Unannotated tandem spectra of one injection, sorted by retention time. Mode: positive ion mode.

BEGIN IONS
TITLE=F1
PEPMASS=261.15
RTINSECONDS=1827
135.1754 999
243.2162 482
205.2399 477
177.1902 349
191.1800 214
163.1882 182
233.1581 143
217.1786 132
201.1652 97
244.1618 73
121.1522 55
215.1978 54
204.2135 46
171.0854 37
END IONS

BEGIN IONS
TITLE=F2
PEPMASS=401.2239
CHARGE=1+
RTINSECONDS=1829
345.1410 999
383.2873 319
365.3774 158
346.2333 58
384.4010 29
355.4236 25
201.1322 23
289.2157 22
219.2264 19
163.1713 18
311.3825 18
253.1585 17
175.2230 16
317.2415 15
END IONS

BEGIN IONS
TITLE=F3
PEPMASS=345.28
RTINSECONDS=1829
201.0996 999
289.0970 217
345.2758 206
327.2163 182
251.1287 141
219.0578 131
233.1027 83
243.0894 63
173.0874 54
205.2105 54
149.1162 51
191.2026 45
189.2371 40
187.1576 38
END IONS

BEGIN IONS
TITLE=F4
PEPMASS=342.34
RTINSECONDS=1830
324.3529 999
286.2503 224
268.3101 102
97.1294 53
95.0224 40
298.3257 35
96.0784 31
270.2926 31
124.1323 28
123.1619 25
110.1480 25
297.3396 23
272.2315 20
137.1764 19
END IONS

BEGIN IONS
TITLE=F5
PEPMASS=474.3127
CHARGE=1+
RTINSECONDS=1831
418.2441 999
457.2720 709
325.3102 124
362.1659 116
417.5121 76
455.5354 20
331.1985 18
419.1028 14
END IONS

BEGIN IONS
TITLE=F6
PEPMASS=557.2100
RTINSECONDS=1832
539.9899 999
501.3520 138
538.6246 114
340.1169 96
548.7737 85
499.4217 59
500.4254 52
521.4475 51
457.4167 34
371.3684 32
497.2608 31
389.4294 29
515.5327 28
549.4900 27
END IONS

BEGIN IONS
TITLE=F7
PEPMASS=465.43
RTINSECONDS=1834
447.4206 999
109.1013 279
151.1485 226
123.1171 215
429.4095 182
137.1328 125
95.0855 119
111.1169 111
97.1011 102
163.1486 79
191.1801 71
165.1642 70
125.1327 68
111.0807 61
END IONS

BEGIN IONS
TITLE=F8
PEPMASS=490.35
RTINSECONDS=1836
378.1917 999
434.2550 673
377.1887 374
252.1681 259
234.1577 244
251.1647 190
253.1704 153
233.1545 151
235.1612 109
433.2516 107
205.1587 101
206.1629 94
473.3543 84
322.1290 75
END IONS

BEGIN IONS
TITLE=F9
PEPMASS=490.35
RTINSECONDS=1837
473.3617 999
434.2767 422
433.3021 93
455.3149 46
378.2184 37
329.1993 28
273.0957 24
471.7172 23
151.1995 20
434.8964 16
377.2703 16
END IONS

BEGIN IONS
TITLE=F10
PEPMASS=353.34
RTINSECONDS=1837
353.3407 999
109.1012 214
123.1170 161
97.1011 125
95.0854 110
149.1329 108
111.1169 105
151.1486 102
137.1328 92
335.3316 73
191.1801 63
297.1640 55
125.1326 50
125.0961 50
END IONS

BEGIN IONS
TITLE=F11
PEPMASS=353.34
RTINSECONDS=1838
335.3575 999
317.3303 398
336.3515 234
297.2183 222
191.1815 185
151.1655 120
109.1028 118
123.1133 115
149.1902 107
125.1512 61
233.2914 59
295.3495 52
137.1136 52
193.1949 52
END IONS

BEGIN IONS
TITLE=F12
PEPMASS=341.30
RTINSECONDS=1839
285.2637 999
267.2194 582
323.3626 520
97.1058 349
95.0805 347
109.0693 243
123.0870 220
228.1997 218
111.1144 189
137.1036 171
83.0611 162
249.2395 155
170.1420 143
155.1157 114
END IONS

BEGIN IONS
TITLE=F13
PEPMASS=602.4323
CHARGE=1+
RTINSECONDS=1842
585.3872 999
584.5074 775
515.4111 537
593.5277 388
544.5343 290
546.4323 281
545.7383 174
556.5322 172
567.4930 163
490.3810 160
583.4396 159
557.4429 136
586.0154 116
543.4980 107
END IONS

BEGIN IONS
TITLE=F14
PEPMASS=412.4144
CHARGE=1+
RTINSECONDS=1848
394.4557 999
395.4079 916
356.2744 356
301.0565 313
357.2856 139
355.3864 88
366.4402 86
377.4072 58
339.3697 49
267.3237 39
354.4355 38
342.4078 36
338.3640 35
123.1484 33
END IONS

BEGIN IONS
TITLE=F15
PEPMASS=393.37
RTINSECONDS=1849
376.2700 999
375.3662 937
335.3247 464
281.1275 180
151.0851 141
357.4293 100
123.1007 99
351.3558 97
148.9983 90
165.2146 76
137.1365 68
337.3514 62
280.1700 60
309.3366 54
END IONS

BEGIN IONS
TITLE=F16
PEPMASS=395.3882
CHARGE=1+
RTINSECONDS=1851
109.1012 999
151.1484 719
123.1170 680
111.1168 659
97.1011 548
137.1327 520
95.0854 426
191.1799 257
125.1325 256
165.1641 249
149.1327 209
127.1119 209
233.2265 121
193.1954 119
END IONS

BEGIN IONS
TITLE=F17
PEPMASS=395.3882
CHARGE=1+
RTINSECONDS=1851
377.3397 999
151.1352 996
109.1012 806
359.3331 713
123.0839 625
193.1812 601
165.1705 567
137.1389 463
125.0978 431
339.2210 425
95.0935 411
111.0893 391
97.0917 355
191.1603 351
END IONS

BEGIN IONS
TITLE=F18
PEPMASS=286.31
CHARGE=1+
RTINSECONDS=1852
268.3540 999
269.3136 63
END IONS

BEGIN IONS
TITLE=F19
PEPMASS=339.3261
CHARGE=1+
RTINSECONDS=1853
321.3052 999
303.2772 341
283.1227 134
95.0853 93
123.1532 88
211.2555 68
109.1497 62
97.0835 62
81.0714 60
149.1967 56
265.2228 55
137.1519 47
151.1983 45
135.0873 44
END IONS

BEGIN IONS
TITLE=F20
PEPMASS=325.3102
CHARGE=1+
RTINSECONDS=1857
307.3001 999
97.1012 738
95.0853 696
109.1012 628
111.1168 561
123.1169 493
137.1327 383
163.1481 316
135.0800 303
135.1171 274
149.1326 270
289.2905 262
121.1012 259
177.1638 208
END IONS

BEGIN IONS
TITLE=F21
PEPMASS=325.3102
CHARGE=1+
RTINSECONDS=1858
307.2973 999
255.2259 194
289.2744 181
241.2279 179
227.1978 148
213.1915 142
269.2650 122
199.1710 99
185.2381 79
171.1405 68
123.0916 52
157.0416 42
97.0764 41
308.2623 36
END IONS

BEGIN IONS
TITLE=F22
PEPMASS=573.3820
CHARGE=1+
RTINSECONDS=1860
555.5055 999
461.4310 151
554.8582 111
515.4500 102
517.4883 96
556.4747 70
485.3849 44
527.5338 43
564.2172 42
537.6096 34
513.5451 32
419.4962 25
499.4142 25
538.4333 21
END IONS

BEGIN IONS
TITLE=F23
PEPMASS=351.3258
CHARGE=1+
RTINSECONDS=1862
109.1012 999
137.1328 938
123.1170 917
113.0598 848
95.0854 750
183.1382 732
97.1011 451
151.1484 440
111.1169 372
155.1070 362
141.0914 358
333.3152 323
165.1277 307
165.1642 284
END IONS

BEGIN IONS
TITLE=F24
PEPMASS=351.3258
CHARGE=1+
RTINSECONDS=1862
333.3425 999
315.3369 163
207.1873 160
305.3388 115
267.2500 102
165.1666 101
183.1584 91
123.1146 86
295.2970 86
239.2278 79
109.0871 76
225.1922 74
253.2138 72
221.2131 71
END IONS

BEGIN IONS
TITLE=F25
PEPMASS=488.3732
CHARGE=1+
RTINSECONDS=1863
233.1541 999
251.1647 901
205.1591 517
209.1540 222
191.1435 166
345.2065 161
149.0963 155
135.0807 152
163.1485 130
215.1434 119
177.0914 106
187.1484 103
149.1327 87
453.3372 84
END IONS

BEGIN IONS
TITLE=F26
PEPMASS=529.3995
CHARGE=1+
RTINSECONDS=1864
417.2193 999
473.2819 974
267.1148 190
211.0522 113
361.1569 95
109.1012 16
514.3480 15
455.2736 13
424.7428 11
157.8435 11
344.4244 11
125.1032 11
270.3059 11
400.8459 11
END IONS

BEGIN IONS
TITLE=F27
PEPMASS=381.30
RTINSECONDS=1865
363.3749 999
123.1035 272
325.3245 244
345.3793 221
335.4142 181
137.1620 79
109.1131 77
151.1817 69
321.3740 60
125.1065 59
219.1866 52
153.1299 51
193.1733 46
339.3922 45
END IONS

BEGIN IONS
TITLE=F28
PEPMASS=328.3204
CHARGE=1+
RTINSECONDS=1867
328.3217 999
298.3110 588
280.3002 44
310.3116 37
270.3163 30
310.3465 29
156.1750 24
212.2377 24
97.1012 18
268.3003 12
111.1170 10
267.2687 7
313.1442 7
198.1851 6
END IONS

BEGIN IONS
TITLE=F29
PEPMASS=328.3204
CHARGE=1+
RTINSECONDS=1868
298.3268 999
310.3230 449
311.2523 136
300.2490 75
267.3152 57
272.3076 41
254.1994 34
299.3352 32
270.3093 29
282.3003 29
283.1884 27
226.1813 24
212.2210 24
268.2392 22
END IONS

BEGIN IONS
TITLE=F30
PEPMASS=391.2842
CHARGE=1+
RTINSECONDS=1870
149.0068 999
279.1562 901
113.1017 264
167.0399 227
261.0347 147
373.3480 87
321.3472 21
333.3909 20
335.3096 18
277.7029 17
307.3111 13
109.1026 12
247.2196 12
223.1653 12
END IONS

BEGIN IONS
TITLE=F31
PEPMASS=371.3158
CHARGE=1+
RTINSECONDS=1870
129.0548 999
111.0441 985
101.0597 455
147.0656 168
340.3582 67
341.3619 39
353.3617 32
329.3243 27
95.0854 23
109.1013 21
111.1167 14
97.1007 12
END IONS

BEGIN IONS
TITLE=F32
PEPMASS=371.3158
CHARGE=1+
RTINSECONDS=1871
259.1590 999
129.0154 375
147.0217 298
241.1171 290
111.0163 76
353.3348 53
352.4008 29
101.1201 22
340.3634 14
END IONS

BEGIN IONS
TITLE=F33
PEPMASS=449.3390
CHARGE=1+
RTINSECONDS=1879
431.4269 999
391.3516 178
393.2112 124
413.4086 113
123.1097 81
389.4206 69
375.3570 54
430.4308 47
432.2514 47
137.1218 46
165.1197 45
376.3604 36
373.3241 34
421.4780 29
END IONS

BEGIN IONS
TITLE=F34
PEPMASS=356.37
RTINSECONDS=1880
338.3429 999
295.2997 254
326.3420 157
296.3317 143
310.3478 138
282.2789 132
314.3415 124
310.3115 99
270.3156 96
300.1671 89
300.3269 86
328.3596 56
100.0754 56
286.0077 52
END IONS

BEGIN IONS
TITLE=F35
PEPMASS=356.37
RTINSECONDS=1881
338.3708 999
310.3495 150
339.2617 115
295.2258 88
296.3466 83
300.3237 54
301.2704 47
324.3225 46
308.3826 26
90.1269 26
231.2280 23
321.3852 23
286.7309 18
268.3174 17
END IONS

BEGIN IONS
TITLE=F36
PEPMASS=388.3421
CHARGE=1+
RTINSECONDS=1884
371.3251 999
370.3746 503
332.2059 208
353.3102 119
369.6815 107
352.4032 86
276.2420 75
105.1121 72
163.1342 62
97.1046 46
342.3722 45
164.1877 45
343.3828 43
290.2973 41
END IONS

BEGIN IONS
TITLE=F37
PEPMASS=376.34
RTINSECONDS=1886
359.3042 999
321.1696 823
358.3078 633
293.2735 281
151.0446 230
341.1871 156
302.2461 118
265.1837 96
320.2573 95
294.2054 84
123.0332 61
99.1188 55
109.1288 54
111.1135 43
END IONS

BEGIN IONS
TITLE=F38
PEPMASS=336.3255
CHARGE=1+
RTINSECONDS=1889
336.3278 999
319.2999 531
301.2892 387
95.0854 341
109.1012 327
97.1011 290
123.1169 210
121.1014 185
135.1169 160
114.0912 127
111.1168 126
133.1013 122
149.1326 121
147.1171 120
END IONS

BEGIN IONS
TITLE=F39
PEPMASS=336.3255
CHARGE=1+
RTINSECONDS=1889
319.3400 999
301.3051 345
212.1647 58
226.2474 51
252.2423 46
198.2403 41
280.2462 38
238.1747 37
266.2946 34
224.2328 32
221.2135 26
170.1747 26
235.2503 25
210.2175 21
END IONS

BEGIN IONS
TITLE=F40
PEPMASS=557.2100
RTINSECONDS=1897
539.9401 999
501.2798 207
538.4098 117
340.0656 105
497.3319 60
500.4070 53
540.6837 48
521.3710 42
548.8760 41
499.8043 37
442.4471 36
371.2704 34
522.4410 28
445.2633 25
END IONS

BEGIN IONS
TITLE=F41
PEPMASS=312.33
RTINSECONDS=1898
312.3260 999
256.2644 8
97.1008 6
END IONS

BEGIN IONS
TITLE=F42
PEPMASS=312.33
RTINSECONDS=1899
294.2379 999
256.2450 355
295.2269 285
240.2424 240
257.1662 172
276.3418 161
266.2766 142
228.2636 120
283.3499 90
125.1201 82
284.3194 75
85.1027 71
214.2299 71
239.2085 69
END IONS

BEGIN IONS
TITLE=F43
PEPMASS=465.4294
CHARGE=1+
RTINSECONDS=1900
447.4202 999
109.1012 500
123.1169 337
151.1483 328
95.0854 200
137.1327 194
111.1168 184
97.1010 165
429.4090 150
163.1485 145
191.1798 126
111.0805 123
149.1328 100
165.1641 97
END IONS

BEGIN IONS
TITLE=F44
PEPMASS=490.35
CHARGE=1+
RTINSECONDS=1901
378.1910 999
377.1879 397
434.2534 305
252.1677 174
322.1284 173
234.1572 172
253.1706 129
233.1537 123
321.1263 97
206.1621 87
235.1597 85
251.1655 79
433.2563 73
205.1584 63
END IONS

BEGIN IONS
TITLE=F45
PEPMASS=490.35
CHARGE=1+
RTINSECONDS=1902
473.3837 999
434.2606 331
433.3472 59
455.4157 47
329.2151 30
378.2711 29
273.0400 18
151.1471 16
377.2095 15
471.5353 13
252.2590 11
END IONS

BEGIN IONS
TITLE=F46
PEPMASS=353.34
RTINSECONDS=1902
353.3413 999
109.1013 237
149.1329 159
123.1170 135
111.1169 123
97.1011 112
151.1484 89
95.0854 87
191.1800 84
125.0963 77
137.1328 75
335.3324 73
125.1326 55
121.1015 53
END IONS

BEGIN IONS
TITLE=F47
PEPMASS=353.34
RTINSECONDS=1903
335.3359 999
317.3426 540
191.1850 275
336.3538 255
149.1175 230
123.1205 161
297.2386 150
109.0995 134
111.0857 124
151.1660 106
137.1358 99
233.2761 93
95.0652 93
277.2872 80
END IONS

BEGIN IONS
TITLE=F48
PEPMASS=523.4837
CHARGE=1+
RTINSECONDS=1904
505.4980 999
506.4445 629
465.3569 181
487.4810 170
477.4902 122
463.4331 120
435.4504 61
459.5084 57
449.3515 52
467.4402 40
295.3546 32
391.3285 29
365.3495 27
485.4470 26
END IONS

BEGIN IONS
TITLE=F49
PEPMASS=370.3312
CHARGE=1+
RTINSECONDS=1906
352.3803 999
334.3914 215
340.4200 189
328.3944 91
324.3913 90
353.3519 71
310.3733 60
323.3449 48
95.1209 24
244.1957 18
305.3725 15
314.2826 14
243.1920 14
342.4013 13
END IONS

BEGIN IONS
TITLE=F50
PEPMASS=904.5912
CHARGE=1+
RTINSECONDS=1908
227.2009 999
255.2323 932
133.0860 298
184.0734 257
283.2634 215
256.2358 187
228.2037 167
199.1697 91
286.9900 89
309.2766 52
111.0429 48
171.1392 47
177.1111 45
339.6604 42
END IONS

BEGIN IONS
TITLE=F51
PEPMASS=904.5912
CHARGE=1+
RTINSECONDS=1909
887.7138 999
255.2266 679
874.4729 610
227.1475 534
886.6796 389
283.2619 326
869.5283 185
286.9008 159
635.2678 153
309.2595 143
877.7523 129
817.5980 126
868.5002 115
521.3188 114
END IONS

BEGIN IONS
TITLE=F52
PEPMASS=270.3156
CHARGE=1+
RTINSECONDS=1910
71.0822 999
252.2820 319
56.9673 295
99.0829 137
158.1688 105
253.2380 95
127.1192 89
228.1714 72
210.1759 70
112.1267 49
200.1438 41
186.2192 40
242.1947 40
196.1418 37
END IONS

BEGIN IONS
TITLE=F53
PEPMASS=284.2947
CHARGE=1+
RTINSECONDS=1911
266.2253 999
267.1471 301
248.2557 231
249.3101 150
239.1542 107
85.0994 99
256.2716 88
224.1574 85
135.1802 76
113.1356 73
255.2160 68
225.1712 56
172.1862 55
169.0957 51
END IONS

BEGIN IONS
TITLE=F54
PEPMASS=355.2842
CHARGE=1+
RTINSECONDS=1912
243.1591 999
299.1896 962
337.3760 858
131.1170 391
233.1985 341
113.0727 223
242.0469 161
229.2685 122
267.2984 92
338.4003 76
281.2943 72
295.3317 71
193.2162 47
109.0890 44
END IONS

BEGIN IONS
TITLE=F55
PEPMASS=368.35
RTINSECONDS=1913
350.4061 999
340.3829 325
298.3448 132
337.3698 130
310.3499 74
309.3487 57
351.4133 45
312.2607 33
326.4010 31
282.3221 26
311.3391 19
256.3242 17
151.1383 13
END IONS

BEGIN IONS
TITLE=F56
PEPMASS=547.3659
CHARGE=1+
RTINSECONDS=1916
530.4724 999
529.5098 469
491.3916 131
489.4905 89
475.4251 81
511.4272 64
528.4519 60
419.3719 52
473.4773 38
490.5278 38
487.5136 36
531.2247 28
501.4412 26
512.4602 24
END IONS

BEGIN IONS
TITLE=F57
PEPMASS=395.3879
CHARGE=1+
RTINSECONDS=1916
151.1484 999
109.1012 926
123.1170 883
111.1168 695
97.1011 639
137.1328 569
95.0854 481
165.1642 421
395.3854 300
191.1801 281
149.1328 269
125.1327 254
127.1119 253
177.1642 155
END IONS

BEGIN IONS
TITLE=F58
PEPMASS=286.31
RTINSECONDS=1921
268.3227 999
269.3246 265
231.2092 35
202.1370 20
200.2021 18
245.2887 17
176.1881 15
177.1153 15
270.1986 14
230.2583 14
220.8013 13
122.1064 13
258.2711 13
226.8686 11
END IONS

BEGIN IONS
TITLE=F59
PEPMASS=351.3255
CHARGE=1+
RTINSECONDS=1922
137.1327 999
123.1170 854
109.1012 843
351.3235 768
183.1382 712
95.0854 602
333.3155 559
151.1484 431
113.0597 368
97.1010 360
111.1168 330
165.1276 307
165.1641 301
179.1796 280
END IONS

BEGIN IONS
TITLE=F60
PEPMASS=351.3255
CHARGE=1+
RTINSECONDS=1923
333.3368 999
207.2188 177
315.3222 173
305.3549 131
253.2269 110
239.2110 110
165.1676 94
225.1750 89
281.2861 87
249.2279 87
221.2075 86
137.0965 83
123.0995 80
295.2393 78
END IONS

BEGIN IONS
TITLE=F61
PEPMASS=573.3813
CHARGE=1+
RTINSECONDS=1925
555.2917 999
515.4593 115
517.3944 77
556.4153 61
270.3057 49
511.5314 47
516.4915 47
286.2981 46
537.7532 43
287.2915 41
499.4197 40
513.4246 39
501.5224 36
529.5556 31
END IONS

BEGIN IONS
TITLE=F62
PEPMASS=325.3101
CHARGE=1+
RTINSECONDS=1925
325.3055 999
307.2997 934
95.0854 487
109.1012 351
97.1011 325
123.1169 232
135.1170 220
121.1011 210
111.1168 178
149.1327 177
282.3160 155
107.0854 134
289.2891 103
97.0647 102
END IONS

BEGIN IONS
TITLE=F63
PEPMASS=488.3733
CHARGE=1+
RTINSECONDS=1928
233.1541 999
251.1647 979
205.1591 553
209.1539 380
345.2068 308
135.0807 205
165.1641 180
191.1435 169
195.1381 168
163.1483 150
215.1435 133
177.0915 99
109.1013 94
149.0962 92
END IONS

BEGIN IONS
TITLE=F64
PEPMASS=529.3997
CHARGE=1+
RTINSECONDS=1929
417.2194 999
473.2820 769
361.1569 106
267.1152 101
211.0523 68
END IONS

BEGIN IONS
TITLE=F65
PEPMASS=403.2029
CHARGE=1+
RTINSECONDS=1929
347.1409 999
403.2039 847
291.0786 394
197.0367 84
149.0599 15
END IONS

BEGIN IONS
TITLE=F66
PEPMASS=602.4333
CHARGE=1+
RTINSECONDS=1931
515.3284 999
584.4574 522
585.3950 464
270.2723 392
583.5746 203
593.3390 167
557.5214 155
546.2560 143
339.3145 95
529.3575 77
265.2387 75
490.3644 75
567.3574 74
489.3675 60
END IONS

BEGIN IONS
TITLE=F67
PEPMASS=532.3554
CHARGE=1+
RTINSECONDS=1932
420.2012 999
364.1719 668
293.2053 590
292.2020 490
363.1667 393
419.1960 305
308.1131 294
307.1090 280
513.4243 257
378.1928 123
213.0315 116
476.2603 109
209.1290 106
457.3640 102
END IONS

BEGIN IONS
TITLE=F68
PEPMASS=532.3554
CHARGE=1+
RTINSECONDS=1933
476.2406 999
475.4234 220
514.4296 208
515.3713 126
420.2887 72
419.2417 47
513.6093 38
497.4804 31
458.2904 18
474.5053 16
337.3666 16
293.2623 16
487.4623 16
486.7598 15
END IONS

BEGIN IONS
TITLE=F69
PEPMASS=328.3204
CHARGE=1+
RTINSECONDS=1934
298.3053 999
311.2989 258
310.3556 216
270.2609 28
267.2829 26
272.3312 18
212.2549 18
184.2371 14
254.3159 10
END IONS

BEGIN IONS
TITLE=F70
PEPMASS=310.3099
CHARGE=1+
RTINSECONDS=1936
293.3236 999
275.3185 501
240.2986 209
254.2665 190
226.2351 187
212.2571 147
198.1694 123
184.1914 96
292.2304 52
97.1331 43
268.2442 42
135.1527 40
111.1331 34
156.1329 34
END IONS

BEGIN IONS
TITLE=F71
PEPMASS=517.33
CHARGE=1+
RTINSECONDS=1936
405.2105 999
461.2746 585
404.2078 570
387.2092 175
443.2716 139
460.2702 133
349.1476 119
348.1449 116
403.2043 88
227.2012 48
347.1416 37
331.1468 28
474.3063 17
499.3326 11
END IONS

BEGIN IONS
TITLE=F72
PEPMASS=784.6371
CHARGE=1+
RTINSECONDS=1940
270.3159 999
459.2666 327
403.2040 318
515.3290 115
184.0738 35
347.1413 28
256.3002 16
207.9985 15
441.2560 15
END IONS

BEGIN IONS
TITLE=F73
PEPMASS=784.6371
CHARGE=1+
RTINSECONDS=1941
515.2833 999
270.2844 334
459.2532 119
515.9531 23
441.2247 15
270.9140 15
403.2723 14
599.4528 14
END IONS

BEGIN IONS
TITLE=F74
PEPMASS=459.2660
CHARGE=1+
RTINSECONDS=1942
403.2038 999
347.1409 420
459.2661 89
366.4100 83
291.0786 57
212.2380 31
367.4124 27
197.0363 17
91.0540 13
END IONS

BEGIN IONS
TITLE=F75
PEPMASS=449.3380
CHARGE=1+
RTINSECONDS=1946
431.3797 999
391.4026 195
413.4632 118
389.3341 79
123.0858 77
432.3787 68
393.3045 62
403.3443 60
137.0680 48
151.1163 42
109.0771 41
407.4825 39
375.3080 38
421.4378 38
END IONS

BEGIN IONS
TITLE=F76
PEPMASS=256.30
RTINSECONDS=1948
239.2220 999
221.2766 950
238.2212 282
203.1827 262
196.2473 108
137.1366 58
125.1305 50
201.1376 35
220.2551 28
169.2115 27
139.1175 25
143.1703 23
127.0592 19
195.2477 17
END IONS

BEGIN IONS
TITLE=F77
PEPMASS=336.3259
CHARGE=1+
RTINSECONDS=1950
336.3271 999
319.3001 860
301.2894 473
95.0854 167
109.1012 162
123.1170 126
97.1011 120
135.1171 103
111.1168 84
121.1013 81
149.1328 81
142.1228 78
128.1071 76
137.1328 74
END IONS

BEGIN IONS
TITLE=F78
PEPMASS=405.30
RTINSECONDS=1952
387.3575 999
247.0429 473
275.1928 303
127.1171 267
99.1037 262
289.1211 250
261.0688 241
141.1193 222
149.0934 218
85.0871 191
279.1719 181
307.2178 169
265.1290 166
293.2772 164
END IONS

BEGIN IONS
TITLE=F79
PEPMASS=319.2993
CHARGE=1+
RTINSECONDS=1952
319.3002 999
95.0855 175
109.1013 166
123.1171 122
301.2896 121
137.1329 84
151.1485 62
135.1171 52
121.1014 48
149.1330 36
97.1011 31
165.1640 30
249.2215 26
161.1328 22
END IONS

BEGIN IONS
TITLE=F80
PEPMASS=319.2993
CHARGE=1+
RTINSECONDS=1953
301.3009 999
151.1329 151
109.1498 142
95.1049 139
263.3293 107
235.2502 96
179.0727 82
221.1141 81
193.2370 81
249.2833 79
149.1822 78
205.2410 62
121.1032 61
189.2028 58
END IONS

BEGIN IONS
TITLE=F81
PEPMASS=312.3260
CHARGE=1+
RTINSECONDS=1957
294.2846 999
256.2579 692
240.2921 438
276.3250 132
228.2734 96
284.3347 73
295.3040 60
252.2478 48
253.3164 47
266.2768 40
126.1665 35
220.1155 34
171.1627 30
142.1482 29
END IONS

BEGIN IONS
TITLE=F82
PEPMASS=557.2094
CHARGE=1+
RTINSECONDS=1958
501.3132 999
445.2509 900
295.1462 161
389.1874 70
340.0065 46
109.1013 39
95.0855 34
270.3159 34
444.2402 28
357.3124 28
183.1750 23
500.3040 19
483.2959 16
351.2097 16
END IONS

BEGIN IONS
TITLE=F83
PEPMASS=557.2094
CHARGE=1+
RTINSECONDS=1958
501.3831 999
539.6500 256
540.2903 200
500.5595 93
445.1815 58
538.4899 46
339.9721 45
183.2258 35
357.4048 21
499.5449 19
549.0074 17
295.1829 15
483.3589 15
437.3559 15
END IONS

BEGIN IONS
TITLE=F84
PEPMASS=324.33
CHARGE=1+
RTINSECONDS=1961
307.3776 999
279.1848 613
289.3082 578
306.3721 419
212.2094 179
268.3320 166
226.2719 143
254.1942 140
109.1500 107
81.1154 85
111.1370 81
83.0960 80
266.3229 78
288.2907 67
END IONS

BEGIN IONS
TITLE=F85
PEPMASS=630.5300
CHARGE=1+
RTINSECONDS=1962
518.4711 999
519.4148 145
476.4573 108
475.4325 67
612.6472 66
517.5577 59
270.3036 48
613.6552 34
363.3047 26
615.5949 25
477.4424 21
364.3240 19
501.4765 17
342.3777 15
END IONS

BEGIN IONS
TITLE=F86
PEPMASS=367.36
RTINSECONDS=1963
349.3654 999
331.3418 186
309.3413 120
311.2039 108
123.0730 107
137.1049 73
109.1143 51
291.2870 51
350.3265 50
111.1065 48
97.0133 46
151.1345 45
205.2583 42
165.2149 39
END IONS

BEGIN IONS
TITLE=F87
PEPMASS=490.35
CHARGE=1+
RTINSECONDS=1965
473.3403 999
472.4309 162
455.2303 115
329.2363 70
273.0732 51
151.1762 41
434.3146 32
378.3214 20
432.4849 12
346.3684 11
END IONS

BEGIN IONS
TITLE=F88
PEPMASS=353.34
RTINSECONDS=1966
353.3397 999
109.1012 330
149.1328 242
123.1170 193
111.1169 171
97.1011 166
151.1484 147
125.0963 132
95.0854 131
191.1800 130
335.3322 126
137.1329 106
317.3211 88
121.1012 80
END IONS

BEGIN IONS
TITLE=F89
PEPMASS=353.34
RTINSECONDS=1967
335.3393 999
317.3367 531
149.1243 227
109.1411 197
336.3294 166
123.1157 144
151.1976 131
297.1992 124
125.1619 119
111.1293 115
233.2568 109
95.0868 86
137.1475 72
177.1336 71
END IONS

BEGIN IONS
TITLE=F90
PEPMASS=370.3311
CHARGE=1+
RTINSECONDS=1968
352.3585 999
334.3495 192
353.3215 105
328.3648 93
323.2972 56
335.3254 53
324.3468 51
95.0883 29
310.3392 25
109.1308 21
97.1133 20
244.1229 18
111.1381 18
123.1571 16
END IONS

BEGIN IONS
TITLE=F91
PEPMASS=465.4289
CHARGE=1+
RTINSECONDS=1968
109.1012 999
123.1170 682
447.4199 642
151.1484 529
95.0854 470
97.1011 442
137.1327 400
111.1168 312
121.1013 273
111.0805 254
149.1328 224
137.0964 212
163.1483 209
139.1119 202
END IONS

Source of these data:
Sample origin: Homo sapiens
Mass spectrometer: LTQ Orbitrap Velos
Method: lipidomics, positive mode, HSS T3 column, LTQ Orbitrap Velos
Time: 36 h
Treatment: mock infection
Material: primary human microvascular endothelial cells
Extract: MPLEx chloroform phase (lipids)
Study: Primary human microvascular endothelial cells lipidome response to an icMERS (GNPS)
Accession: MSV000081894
